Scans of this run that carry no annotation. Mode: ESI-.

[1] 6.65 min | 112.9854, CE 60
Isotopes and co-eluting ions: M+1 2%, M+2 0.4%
68.9958 100

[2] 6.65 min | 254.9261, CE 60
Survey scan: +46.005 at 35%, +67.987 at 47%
78.9591 100
91.4610 7
186.9389 28

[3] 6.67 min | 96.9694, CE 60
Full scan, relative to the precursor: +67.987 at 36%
78.9591 100
96.9696 9

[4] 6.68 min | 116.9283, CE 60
99.9258 92
116.9286 100

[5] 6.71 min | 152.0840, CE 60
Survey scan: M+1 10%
87.8948 78
102.0424 90
137.9390 97
147.9649 100
152.0803 94

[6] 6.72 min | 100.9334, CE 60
83.9309 16
91.4601 1
100.9336 100

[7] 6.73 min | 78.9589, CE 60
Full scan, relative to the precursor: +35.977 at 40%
62.9640 1
78.9591 100

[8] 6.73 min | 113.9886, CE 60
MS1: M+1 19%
68.9958 100
69.9991 95
113.9889 5

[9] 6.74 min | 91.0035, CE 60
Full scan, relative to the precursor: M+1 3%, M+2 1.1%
56.2316 70
62.3441 80
66.0165 88
70.0046 84
76.7781 100
87.5088 90

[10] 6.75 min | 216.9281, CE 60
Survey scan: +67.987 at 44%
78.9591 100
96.9696 44

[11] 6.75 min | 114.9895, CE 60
68.9958 100
69.9991 4
97.9313 20

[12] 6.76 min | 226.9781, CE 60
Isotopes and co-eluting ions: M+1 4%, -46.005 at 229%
68.9958 100
78.9591 72
102.9888 7
112.9856 33
130.9837 9
136.9322 27
158.9787 5
164.9273 11
180.9225 9

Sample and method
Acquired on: Thermo Q Exactive Orbitrap
Run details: material: salicylic acid, abscisic acid, jasmonic acid, hydroxytyrosol mix; run type: standard; method: negative mode; chromatography: Reversed phase; ACQUITY UPLC BEH C18 (100 x 2.1mm,1.7um)
Dataset: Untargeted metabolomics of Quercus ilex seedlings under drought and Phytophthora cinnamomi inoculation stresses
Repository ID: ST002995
